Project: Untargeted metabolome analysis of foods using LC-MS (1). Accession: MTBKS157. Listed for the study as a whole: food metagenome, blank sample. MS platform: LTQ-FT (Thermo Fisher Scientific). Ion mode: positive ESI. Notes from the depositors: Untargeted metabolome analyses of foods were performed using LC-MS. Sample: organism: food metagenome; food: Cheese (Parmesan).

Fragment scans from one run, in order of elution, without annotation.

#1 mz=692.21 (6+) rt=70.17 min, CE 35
- Very strong [above 50% of base peak]: 1977.85 / 1991.67
- Strong [15-50%]: 778.20 / 781.76 / 1946.66 / 1948.32 / 1974.66 / 1975.75 / 1979.38 / 1981.49 / 1994.26
- Medium [4-15%]: 1968.44 / 1980.24 / 1988.12

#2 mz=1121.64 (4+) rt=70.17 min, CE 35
- Very strong [above 50% of base peak]: 1997.05
- Strong [15-50%]: 1963.90 / 1970.11
- Medium [4-15%]: 1185.72 / 1926.73 / 1935.45 / 1946.66 / 1954.36 / 1966.32 / 1977.85 / 1991.69 / 1993.52 / 1998.50 / 1999.89

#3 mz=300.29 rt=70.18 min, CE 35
- Very strong [above 50% of base peak]: 283.28

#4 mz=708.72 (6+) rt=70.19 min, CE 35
- Very strong [above 50% of base peak]: 781.37 / 795.79 / 798.46 / 801.24 / 801.99 / 976.60 / 1001.37 / 1950.53 / 1954.98 / 1974.05 / 1984.85 / 1987.91
- Strong [15-50%]: 777.92 / 1970.46

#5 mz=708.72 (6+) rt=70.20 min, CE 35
- Very strong [above 50% of base peak]: 692.24 / 781.61 / 795.65 / 798.40 / 801.84 / 976.72 / 1880.63
- Strong [15-50%]: 761.40 / 762.12 / 763.93 / 800.97 / 1001.19 / 1975.40 / 1980.57

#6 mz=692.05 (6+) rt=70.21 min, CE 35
- Very strong [above 50% of base peak]: 1936.44 / 1978.37 / 1984.97
- Strong [15-50%]: 721.87 / 781.56 / 782.21 / 808.17 / 1950.99 / 1954.19 / 1963.72 / 1972.23 / 1988.43 / 1993.37 / 1997.86

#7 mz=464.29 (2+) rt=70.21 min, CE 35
- Very strong [above 50% of base peak]: 655.36
- Medium [4-15%]: 273.30 / 311.39 / 328.29 / 423.25 / 446.76
- Weak [below 4%]: 163.14 / 368.31 / 408.54 / 409.29 / 419.60 / 445.99 / 668.27 / 819.62

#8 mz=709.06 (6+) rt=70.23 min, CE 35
- Very strong [above 50% of base peak]: 795.74 / 1980.33
- Strong [15-50%]: 682.63 / 692.23 / 761.80 / 780.95 / 781.61 / 798.29 / 802.04 / 976.78 / 1884.48 / 1957.98 / 1970.08 / 1985.06

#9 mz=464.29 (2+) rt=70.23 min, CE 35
- Very strong [above 50% of base peak]: 655.36
- Medium [4-15%]: 273.33 / 287.39 / 307.40 / 311.34 / 328.29 / 621.32
- Weak [below 4%]: 177.11 / 203.11 / 390.22 / 429.63 / 446.31 / 656.42 / 831.57

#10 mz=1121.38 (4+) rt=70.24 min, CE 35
- Very strong [above 50% of base peak]: 1947.70 / 1985.79 / 1998.20
- Strong [15-50%]: 1793.07 / 1926.33 / 1945.40 / 1968.54 / 1971.45 / 1973.94 / 1976.93 / 1987.13 / 1988.68 / 1990.73 / 1992.61

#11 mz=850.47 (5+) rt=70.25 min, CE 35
- Very strong [above 50% of base peak]: 976.42 / 1001.17 / 1956.46 / 1974.03 / 1979.74 / 1984.01 / 1998.73
- Strong [15-50%]: 952.03 / 1002.26 / 1946.95 / 1954.18 / 1966.04 / 1981.39 / 1992.99

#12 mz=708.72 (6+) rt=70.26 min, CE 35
- Very strong [above 50% of base peak]: 1996.36
- Strong [15-50%]: 676.95 / 781.06 / 795.74 / 798.78 / 801.59 / 802.27 / 882.15 / 951.77 / 977.00 / 1908.13 / 1972.15 / 1979.44 / 1982.17

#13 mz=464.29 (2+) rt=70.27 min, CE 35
- Very strong [above 50% of base peak]: 655.37
- Medium [4-15%]: 217.25 / 273.17 / 311.23 / 328.29 / 621.43
- Weak [below 4%]: 149.08 / 305.33 / 335.58 / 389.16 / 408.37 / 416.37 / 490.56 / 871.65

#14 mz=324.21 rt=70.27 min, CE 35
- Very strong [above 50% of base peak]: 268.13
- Weak [below 4%]: 212.17

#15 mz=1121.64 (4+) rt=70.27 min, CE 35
- Very strong [above 50% of base peak]: 1980.60
- Strong [15-50%]: 1948.96 / 1956.32 / 1993.46
- Medium [4-15%]: 1057.25 / 1841.75 / 1920.20 / 1925.31 / 1940.53 / 1974.43 / 1982.50 / 1989.03 / 1998.02 / 1999.85

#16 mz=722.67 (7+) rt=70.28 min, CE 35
- Very strong [above 50% of base peak]: 812.40 / 1951.08 / 1953.85 / 1956.78 / 1981.82
- Strong [15-50%]: 691.28 / 696.52 / 781.28 / 803.46 / 1878.00 / 1918.98 / 1945.00 / 1983.42 / 1988.85

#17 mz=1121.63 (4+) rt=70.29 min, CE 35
- Very strong [above 50% of base peak]: 1944.87 / 1968.43 / 1969.22 / 1988.71 / 1996.44
- Strong [15-50%]: 1864.69 / 1898.92 / 1942.84 / 1949.24 / 1956.20 / 1980.04 / 1981.25 / 1987.76 / 1992.43

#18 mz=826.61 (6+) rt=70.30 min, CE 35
- Very strong [above 50% of base peak]: 1981.13
- Strong [15-50%]: 1910.48 / 1928.12 / 1990.48 / 1994.45 / 1996.27 / 1998.87
- Medium [4-15%]: 954.65 / 1800.73 / 1865.99 / 1901.46 / 1972.55 / 1985.54 / 1989.07

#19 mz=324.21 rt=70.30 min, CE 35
- Very strong [above 50% of base peak]: 268.17
- Weak [below 4%]: 212.15

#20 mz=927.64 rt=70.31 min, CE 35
- Very strong [above 50% of base peak]: 818.97 / 874.76 / 880.41 / 882.99 / 908.77
- Strong [15-50%]: 407.42 / 520.45 / 655.46 / 757.34 / 790.03 / 807.67 / 819.95 / 840.01 / 909.40

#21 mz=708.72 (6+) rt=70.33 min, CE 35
- Very strong [above 50% of base peak]: 781.32 / 795.70 / 976.39 / 1001.39 / 1896.41 / 1992.99
- Strong [15-50%]: 682.62 / 692.36 / 761.69 / 775.88 / 801.72 / 952.55 / 1939.58 / 1994.22

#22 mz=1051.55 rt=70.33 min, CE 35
- Very strong [above 50% of base peak]: 1035.88
- Strong [15-50%]: 860.04 / 895.07 / 930.22 / 979.38 / 1019.84
- Medium [4-15%]: 670.97 / 693.59 / 842.51 / 938.46 / 960.33 / 987.80 / 997.27 / 1026.77

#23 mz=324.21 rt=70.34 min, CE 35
- Very strong [above 50% of base peak]: 268.25

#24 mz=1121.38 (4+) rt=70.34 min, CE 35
- Very strong [above 50% of base peak]: 1983.86 / 1990.93
- Strong [15-50%]: 1889.29 / 1962.88 / 1993.33
- Medium [4-15%]: 1883.06 / 1890.86 / 1932.20 / 1949.62 / 1956.30 / 1961.05 / 1966.56 / 1989.75 / 1996.72

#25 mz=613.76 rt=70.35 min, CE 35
- Very strong [above 50% of base peak]: 554.82 / 595.19 / 596.43
- Strong [15-50%]: 228.12 / 285.22 / 309.08 / 327.26 / 379.24 / 467.26 / 529.63 / 536.74 / 576.35 / 577.16 / 584.83

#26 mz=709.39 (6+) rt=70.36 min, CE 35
- Very strong [above 50% of base peak]: 781.91 / 795.81 / 802.05 / 976.57 / 1991.12
- Strong [15-50%]: 690.16 / 692.31 / 775.89 / 781.15 / 798.46 / 801.29 / 952.00 / 1001.48 / 1932.59

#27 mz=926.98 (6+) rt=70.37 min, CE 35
- Very strong [above 50% of base peak]: 1953.81 / 1980.41 / 1991.26 / 1997.70
- Strong [15-50%]: 880.00 / 1883.68 / 1916.65 / 1943.97 / 1963.53 / 1965.69 / 1974.12 / 1978.52
- Medium [4-15%]: 1919.63 / 1977.40

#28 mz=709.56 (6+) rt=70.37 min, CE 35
- Very strong [above 50% of base peak]: 781.48 / 802.19 / 1939.46 / 1956.54 / 1974.40
- Strong [15-50%]: 692.33 / 761.37 / 798.59 / 976.54 / 1937.35 / 1984.99 / 1986.46 / 1992.69 / 1998.17

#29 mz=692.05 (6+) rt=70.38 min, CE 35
- Very strong [above 50% of base peak]: 778.17 / 781.59 / 1960.92 / 1971.75 / 1978.30 / 1979.46 / 1984.06
- Strong [15-50%]: 733.04 / 756.27 / 1872.37 / 1977.26 / 1986.75 / 1989.02 / 1992.92

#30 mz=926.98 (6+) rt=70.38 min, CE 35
- Very strong [above 50% of base peak]: 1972.38 / 1999.37
- Strong [15-50%]: 880.48 / 1778.54 / 1892.56 / 1945.23 / 1955.62 / 1980.66 / 1985.00 / 1989.97 / 1994.05
- Medium [4-15%]: 1908.14 / 1971.27 / 1996.09

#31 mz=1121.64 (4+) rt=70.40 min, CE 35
- Very strong [above 50% of base peak]: 1955.82 / 1976.82 / 1989.13 / 1993.57
- Strong [15-50%]: 1981.06
- Medium [4-15%]: 1904.53 / 1951.05 / 1957.39 / 1972.00 / 1979.72 / 1986.98 / 1990.25 / 1991.17 / 1999.80

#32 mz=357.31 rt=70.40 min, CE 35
- Very strong [above 50% of base peak]: 294.19 / 339.32
- Medium [4-15%]: 129.06 / 311.08 / 321.38
- Weak [below 4%]: 239.05 / 325.32 / 340.20

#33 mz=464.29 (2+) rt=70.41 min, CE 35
- Very strong [above 50% of base peak]: 655.33
- Strong [15-50%]: 311.33 / 656.36
- Medium [4-15%]: 217.16 / 273.22 / 423.32 / 446.35
- Weak [below 4%]: 177.17 / 311.99 / 328.32 / 422.66 / 430.23 / 436.31 / 520.35

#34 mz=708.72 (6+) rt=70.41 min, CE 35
- Very strong [above 50% of base peak]: 1987.82 / 1993.47
- Strong [15-50%]: 692.41 / 761.68 / 781.31 / 795.06 / 796.02 / 798.16 / 801.85 / 952.04 / 976.73 / 1965.32 / 1973.78 / 1990.90

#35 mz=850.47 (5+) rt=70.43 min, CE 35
- Very strong [above 50% of base peak]: 1980.49 / 1996.35
- Strong [15-50%]: 976.53 / 1001.56 / 1877.62 / 1950.80 / 1978.63 / 1992.52
- Medium [4-15%]: 951.83 / 1948.83 / 1953.99 / 1970.01 / 1976.17 / 1997.15

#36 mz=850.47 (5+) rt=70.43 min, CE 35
- Very strong [above 50% of base peak]: 1998.30
- Strong [15-50%]: 1001.20 / 1971.70 / 1980.12 / 1988.17
- Medium [4-15%]: 840.07 / 951.84 / 976.92 / 1938.43 / 1975.43 / 1979.21 / 1982.88 / 1990.24 / 1992.49

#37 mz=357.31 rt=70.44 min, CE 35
- Very strong [above 50% of base peak]: 294.23 / 339.20
- Strong [15-50%]: 311.06
- Medium [4-15%]: 146.96 / 245.18 / 321.24
- Weak [below 4%]: 128.89 / 240.19 / 263.39 / 282.29 / 287.08 / 312.09 / 316.10

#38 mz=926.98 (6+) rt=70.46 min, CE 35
- Very strong [above 50% of base peak]: 1930.69 / 1941.05 / 1946.25 / 1977.02 / 1982.01 / 1987.12
- Strong [15-50%]: 1934.52 / 1937.58 / 1947.33 / 1958.48 / 1972.94 / 1975.51 / 1979.27 / 1990.97

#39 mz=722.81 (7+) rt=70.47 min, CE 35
- Very strong [above 50% of base peak]: 1958.40 / 1999.47
- Strong [15-50%]: 688.92 / 803.88 / 812.22 / 1965.08 / 1967.18 / 1968.04 / 1969.63 / 1979.55 / 1983.42 / 1985.44 / 1988.01 / 1996.81

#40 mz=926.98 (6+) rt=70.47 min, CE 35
- Very strong [above 50% of base peak]: 995.73 / 1997.29
- Strong [15-50%]: 880.29 / 908.51 / 909.33 / 964.03 / 1173.46 / 1211.33 / 1959.59 / 1982.68 / 1984.03 / 1989.59 / 1992.51 / 1994.83

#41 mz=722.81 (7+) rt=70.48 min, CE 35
- Very strong [above 50% of base peak]: 812.47 / 1976.55
- Strong [15-50%]: 689.00 / 709.15 / 781.28 / 798.00 / 803.72 / 809.56 / 1962.44 / 1965.08 / 1975.85 / 1983.85 / 1986.08 / 1996.37

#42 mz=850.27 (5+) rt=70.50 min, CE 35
- Very strong [above 50% of base peak]: 1910.09 / 1971.89 / 1975.12 / 1994.23
- Strong [15-50%]: 976.51 / 1001.49 / 1783.34 / 1922.91 / 1941.23 / 1959.12 / 1970.12 / 1973.75 / 1981.68 / 1990.88

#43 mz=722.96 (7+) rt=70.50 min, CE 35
- Very strong [above 50% of base peak]: 812.54 / 1922.77
- Strong [15-50%]: 781.35 / 809.46 / 1935.60 / 1943.53 / 1966.73 / 1974.76 / 1979.00 / 1983.55 / 1984.38 / 1987.30 / 1990.28 / 1993.16

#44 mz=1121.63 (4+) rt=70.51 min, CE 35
- Very strong [above 50% of base peak]: 1008.77 / 1247.89 / 1348.58 / 1418.75 / 1949.90 / 1957.36 / 1968.08 / 1986.89 / 1988.93 / 1997.81
- Strong [15-50%]: 1195.99 / 1248.51 / 1942.02 / 1981.47

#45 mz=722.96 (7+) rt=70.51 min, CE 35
- Very strong [above 50% of base peak]: 781.54 / 798.04 / 812.61 / 1917.16 / 1961.30 / 1976.52 / 1984.57 / 1987.53 / 1994.59
- Strong [15-50%]: 779.95 / 1953.23 / 1966.19 / 1971.00 / 1988.98

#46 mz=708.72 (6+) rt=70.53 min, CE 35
- Very strong [above 50% of base peak]: 795.75 / 802.09 / 1985.97
- Strong [15-50%]: 686.84 / 692.29 / 781.42 / 798.14 / 801.21 / 976.74 / 1872.80 / 1981.74 / 1989.21 / 1990.39 / 1996.76

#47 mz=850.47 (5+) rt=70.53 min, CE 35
- Very strong [above 50% of base peak]: 1977.93 / 1989.82 / 1998.75
- Strong [15-50%]: 976.43 / 1001.29 / 1942.95 / 1965.74 / 1969.84 / 1992.80
- Medium [4-15%]: 801.24 / 969.94 / 1002.01 / 1903.95 / 1952.20

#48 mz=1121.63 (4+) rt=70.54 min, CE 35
- Very strong [above 50% of base peak]: 1942.88 / 1980.92 / 1986.04
- Strong [15-50%]: 1877.99 / 1987.46 / 1990.91 / 1994.90
- Medium [4-15%]: 1904.58 / 1905.62 / 1951.10 / 1955.56 / 1957.59 / 1996.79 / 1999.55

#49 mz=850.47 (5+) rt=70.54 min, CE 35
- Very strong [above 50% of base peak]: 976.37 / 1001.44 / 1949.86 / 1974.49 / 1989.51 / 1994.83 / 1997.13
- Strong [15-50%]: 1907.99 / 1912.28 / 1927.32 / 1957.81 / 1961.40 / 1981.84 / 1986.28

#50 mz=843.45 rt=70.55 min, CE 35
- Very strong [above 50% of base peak]: 809.15 / 812.60 / 832.65
- Strong [15-50%]: 673.03 / 704.64 / 752.80 / 790.32 / 798.17 / 817.64 / 818.34 / 824.16 / 826.76 / 831.26
- Medium [4-15%]: 798.77

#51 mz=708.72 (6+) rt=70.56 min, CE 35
- Very strong [above 50% of base peak]: 1977.19
- Strong [15-50%]: 795.12 / 798.04 / 801.54 / 940.61 / 976.53 / 1826.63 / 1901.40 / 1931.83 / 1958.21 / 1965.89 / 1989.17 / 1993.94 / 1996.23

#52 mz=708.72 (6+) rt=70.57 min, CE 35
- Very strong [above 50% of base peak]: 1990.84
- Strong [15-50%]: 781.42 / 795.70 / 1933.48 / 1951.11 / 1993.40
- Medium [4-15%]: 692.42 / 951.92 / 976.63 / 1935.90 / 1974.99 / 1987.29 / 1989.54 / 1996.78

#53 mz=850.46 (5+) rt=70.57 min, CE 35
- Very strong [above 50% of base peak]: 1001.35 / 1995.39 / 1998.31
- Strong [15-50%]: 951.69 / 976.71 / 1002.19 / 1301.52 / 1928.01 / 1963.99 / 1967.05 / 1996.40 / 1999.54
- Medium [4-15%]: 994.27 / 1994.30

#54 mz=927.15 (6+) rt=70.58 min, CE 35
- Very strong [above 50% of base peak]: 1959.41 / 1965.80 / 1996.38
- Strong [15-50%]: 885.03 / 902.90 / 908.38 / 964.39 / 1920.90 / 1933.08 / 1946.39 / 1956.44 / 1987.90 / 1994.33 / 1998.29

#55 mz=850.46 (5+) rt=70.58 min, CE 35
- Very strong [above 50% of base peak]: 1976.47 / 1992.67
- Strong [15-50%]: 951.60 / 976.63 / 997.04 / 1001.11 / 1001.77 / 1945.90 / 1969.84
- Medium [4-15%]: 781.51 / 919.40 / 941.71 / 1974.96 / 1983.88

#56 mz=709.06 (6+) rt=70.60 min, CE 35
- Very strong [above 50% of base peak]: 1970.75 / 1989.58
- Strong [15-50%]: 692.48 / 781.23 / 782.06 / 795.60 / 801.38 / 1877.28 / 1897.49 / 1961.04 / 1976.09 / 1984.58 / 1987.40
- Medium [4-15%]: 1967.08

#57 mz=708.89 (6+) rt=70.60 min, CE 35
- Very strong [above 50% of base peak]: 1878.19 / 1942.90 / 1977.62 / 1986.23
- Strong [15-50%]: 781.18 / 795.30 / 802.10 / 1001.12 / 1882.14 / 1948.86 / 1958.17 / 1969.65 / 1972.05 / 1983.93

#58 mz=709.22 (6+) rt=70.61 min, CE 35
- Very strong [above 50% of base peak]: 1981.64
- Strong [15-50%]: 795.57 / 801.96 / 1967.94
- Medium [4-15%]: 776.22 / 781.48 / 786.67 / 798.74 / 976.89 / 1985.00 / 1988.50 / 1990.90 / 1992.63 / 1995.05

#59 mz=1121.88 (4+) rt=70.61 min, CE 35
- Very strong [above 50% of base peak]: 1912.10 / 1951.59 / 1964.10 / 1966.35
- Strong [15-50%]: 1663.88 / 1852.92 / 1879.00 / 1884.35 / 1913.33 / 1932.44 / 1942.05 / 1977.49 / 1987.33 / 1994.91

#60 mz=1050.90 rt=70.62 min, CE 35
- Very strong [above 50% of base peak]: 781.09 / 874.14 / 878.44 / 894.50 / 935.69 / 980.55 / 994.98 / 1013.45 / 1034.39
- Strong [15-50%]: 796.43 / 818.86 / 833.40 / 924.14 / 1037.25

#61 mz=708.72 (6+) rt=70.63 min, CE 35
- Very strong [above 50% of base peak]: 795.47 / 1918.62 / 1932.10 / 1982.06 / 1994.13
- Strong [15-50%]: 781.50 / 801.63 / 1901.02 / 1940.91 / 1947.98 / 1966.60 / 1971.76 / 1978.55 / 1998.29

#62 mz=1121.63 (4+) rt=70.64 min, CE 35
- Very strong [above 50% of base peak]: 1978.29
- Strong [15-50%]: 1975.49 / 1982.05 / 1983.52 / 1989.53 / 1997.07
- Medium [4-15%]: 1850.02 / 1903.94 / 1914.55 / 1940.74 / 1947.83 / 1962.41 / 1995.57 / 1997.76

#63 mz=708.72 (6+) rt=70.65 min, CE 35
- Very strong [above 50% of base peak]: 1949.24 / 1964.62
- Strong [15-50%]: 764.36 / 795.51 / 1792.96 / 1902.99 / 1924.84 / 1925.64 / 1952.92 / 1957.40 / 1980.75 / 1981.73 / 1986.77 / 1988.21

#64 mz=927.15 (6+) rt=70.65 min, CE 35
- Very strong [above 50% of base peak]: 1978.44
- Strong [15-50%]: 1942.44 / 1947.94 / 1961.31 / 1964.89 / 1966.40 / 1967.94 / 1980.23 / 1982.04 / 1991.05 / 1993.74
- Medium [4-15%]: 1893.65 / 1972.73 / 1987.59

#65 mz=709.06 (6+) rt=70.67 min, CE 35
- Very strong [above 50% of base peak]: 781.38 / 976.57 / 1967.84 / 1991.85 / 1997.91 / 1998.78
- Strong [15-50%]: 692.26 / 764.14 / 795.42 / 802.42 / 1931.71 / 1953.08 / 1958.75 / 1995.83

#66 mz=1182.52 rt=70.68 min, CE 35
- Very strong [above 50% of base peak]: 1013.82 / 1142.18 / 1153.04
- Strong [15-50%]: 1045.95 / 1070.02 / 1098.65 / 1147.75
- Medium [4-15%]: 586.94 / 1096.07 / 1152.20

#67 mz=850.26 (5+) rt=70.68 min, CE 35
- Very strong [above 50% of base peak]: 1976.99 / 1987.66
- Strong [15-50%]: 1001.43 / 1906.37 / 1928.02 / 1953.85 / 1954.89 / 1966.17 / 1970.03 / 1986.92 / 1994.50
- Medium [4-15%]: 976.39 / 1938.69 / 1980.29

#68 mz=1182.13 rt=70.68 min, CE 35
- Very strong [above 50% of base peak]: 1073.12 / 1141.78
- Strong [15-50%]: 676.41 / 1067.87 / 1070.47 / 1095.73
- Medium [4-15%]: 409.51 / 649.42 / 865.85 / 1117.85

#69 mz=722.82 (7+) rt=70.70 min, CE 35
- Very strong [above 50% of base peak]: 1938.23 / 1965.00 / 1971.92 / 1979.87
- Strong [15-50%]: 1909.02 / 1911.97 / 1950.52 / 1978.32 / 1984.33 / 1995.44 / 1998.64
- Medium [4-15%]: 1882.37 / 1888.02 / 1999.76

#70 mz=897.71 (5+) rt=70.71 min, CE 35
- Very strong [above 50% of base peak]: 1961.15
- Strong [15-50%]: 1934.82 / 1939.90 / 1959.80 / 1986.22 / 1987.00 / 1989.78 / 1994.75
- Medium [4-15%]: 1895.86 / 1901.74 / 1905.09 / 1911.76 / 1967.88 / 1971.86

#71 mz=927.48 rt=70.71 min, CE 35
- Very strong [above 50% of base peak]: 818.59 / 839.50 / 880.53 / 882.87
- Strong [15-50%]: 520.46 / 675.14 / 790.29 / 807.51 / 859.97 / 879.92 / 884.00 / 908.20 / 909.07 / 914.13

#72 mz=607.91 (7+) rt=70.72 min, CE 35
- Very strong [above 50% of base peak]: 1981.04 / 1987.80
- Strong [15-50%]: 1985.92 / 1993.66 / 1996.22
- Medium [4-15%]: 665.61 / 668.41 / 690.15 / 1971.66 / 1975.76 / 1977.35 / 1992.85 / 1994.69 / 1999.87

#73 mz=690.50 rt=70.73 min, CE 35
- Very strong [above 50% of base peak]: 631.98 / 658.60 / 663.98 / 664.91 / 666.44 / 674.63 / 681.13
- Strong [15-50%]: 296.91 / 518.00 / 574.08 / 582.05 / 634.25 / 655.31 / 671.60

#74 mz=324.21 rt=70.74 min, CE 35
- Very strong [above 50% of base peak]: 268.24

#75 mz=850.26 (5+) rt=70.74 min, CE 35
- Very strong [above 50% of base peak]: 1961.46
- Strong [15-50%]: 1878.50 / 1951.13 / 1975.97 / 1980.57 / 1981.99 / 1983.85 / 1987.55 / 1998.51
- Medium [4-15%]: 1001.55 / 1962.86 / 1969.13 / 1974.36 / 1977.39

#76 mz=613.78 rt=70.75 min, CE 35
- Very strong [above 50% of base peak]: 531.02
- Strong [15-50%]: 259.86 / 481.30
- Medium [4-15%]: 343.23 / 377.16 / 410.80 / 441.49 / 468.44 / 491.30 / 528.21 / 532.26 / 595.26 / 596.39 / 604.49

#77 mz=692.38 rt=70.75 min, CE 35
- Very strong [above 50% of base peak]: 667.70 / 669.58 / 673.55
- Strong [15-50%]: 408.46 / 416.84 / 548.66 / 621.63 / 644.50 / 659.04
- Medium [4-15%]: 208.34 / 272.55 / 311.53 / 592.87 / 603.42

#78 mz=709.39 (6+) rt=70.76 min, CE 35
- Very strong [above 50% of base peak]: 781.33 / 795.56 / 801.63 / 951.95 / 976.88 / 1907.70 / 1955.21 / 1966.17 / 1967.88 / 1976.97
- Strong [15-50%]: 691.99 / 1001.32 / 1934.10 / 1997.67

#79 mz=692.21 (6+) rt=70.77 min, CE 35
- Very strong [above 50% of base peak]: 1967.65 / 1979.31 / 1988.49
- Strong [15-50%]: 778.54 / 781.94 / 1910.31 / 1929.65 / 1944.04 / 1946.83 / 1961.18 / 1973.18 / 1977.52 / 1995.50 / 1999.97

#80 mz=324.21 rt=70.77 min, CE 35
- Very strong [above 50% of base peak]: 268.15
- Weak [below 4%]: 182.00 / 212.21

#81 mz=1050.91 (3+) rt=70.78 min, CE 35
- Very strong [above 50% of base peak]: 1972.89 / 1987.09 / 1998.07
- Strong [15-50%]: 1878.81 / 1891.43 / 1914.31 / 1916.09 / 1959.48 / 1966.91 / 1970.30 / 1976.08 / 1992.34 / 1993.02 / 1996.17

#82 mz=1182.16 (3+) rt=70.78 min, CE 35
- Very strong [above 50% of base peak]: 1894.25 / 1951.63 / 1983.85 / 1995.36 / 1996.22 / 1997.21
- Strong [15-50%]: 1806.27 / 1868.17 / 1916.03 / 1938.94 / 1948.69 / 1963.36 / 1982.02 / 1989.30

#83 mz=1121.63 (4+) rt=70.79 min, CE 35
- Very strong [above 50% of base peak]: 1980.21 / 1991.27 / 1998.35
- Strong [15-50%]: 1916.67 / 1920.22 / 1945.08 / 1953.20 / 1961.20 / 1971.83 / 1978.56 / 1986.18 / 1992.55 / 1994.08 / 1997.13

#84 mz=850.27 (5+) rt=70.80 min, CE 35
- Very strong [above 50% of base peak]: 1909.21 / 1961.35 / 1966.54 / 1967.76 / 1976.67
- Strong [15-50%]: 1815.83 / 1928.31 / 1946.72 / 1950.88 / 1955.90 / 1972.98 / 1979.13 / 1983.51 / 1987.37

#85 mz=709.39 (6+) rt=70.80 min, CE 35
- Very strong [above 50% of base peak]: 1948.12 / 1965.91 / 1973.53 / 1980.23 / 1994.83
- Strong [15-50%]: 781.69 / 795.60 / 801.54 / 1870.59 / 1927.09 / 1931.90 / 1967.78 / 1987.14 / 1988.68

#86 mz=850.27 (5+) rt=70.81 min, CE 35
- Very strong [above 50% of base peak]: 1970.07 / 1981.10 / 1988.48
- Strong [15-50%]: 976.65 / 1001.02 / 1866.09 / 1927.90 / 1943.59 / 1946.80 / 1957.51 / 1961.29 / 1973.28 / 1974.94 / 1976.00

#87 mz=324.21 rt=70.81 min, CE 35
- Very strong [above 50% of base peak]: 268.13
- Weak [below 4%]: 212.12

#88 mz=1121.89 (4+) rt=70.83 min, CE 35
- Very strong [above 50% of base peak]: 1973.22
- Strong [15-50%]: 1933.76 / 1958.87 / 1982.89
- Medium [4-15%]: 1869.65 / 1885.60 / 1908.76 / 1930.27 / 1932.23 / 1951.34 / 1956.67 / 1980.90 / 1990.09 / 1992.51

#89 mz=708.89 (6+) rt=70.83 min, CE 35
- Very strong [above 50% of base peak]: 1921.45 / 1994.31
- Strong [15-50%]: 692.50 / 781.58 / 801.77 / 976.58 / 1918.84 / 1966.47 / 1968.16 / 1977.09 / 1977.73 / 1981.83 / 1984.19 / 1991.94

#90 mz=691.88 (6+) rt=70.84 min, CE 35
- Very strong [above 50% of base peak]: 1819.74 / 1883.17 / 1892.44 / 1903.39 / 1917.42 / 1932.04 / 1957.79 / 1965.16 / 1967.36 / 1980.45 / 1982.56 / 1995.27 / 1997.34
- Strong [15-50%]: 1832.13

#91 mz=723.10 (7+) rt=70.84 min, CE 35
- Very strong [above 50% of base peak]: 1913.48 / 1916.67 / 1950.78 / 1973.10 / 1996.71 / 1997.47
- Strong [15-50%]: 1925.32 / 1941.89 / 1954.70 / 1964.40 / 1988.85 / 1990.55 / 1994.73 / 1999.53
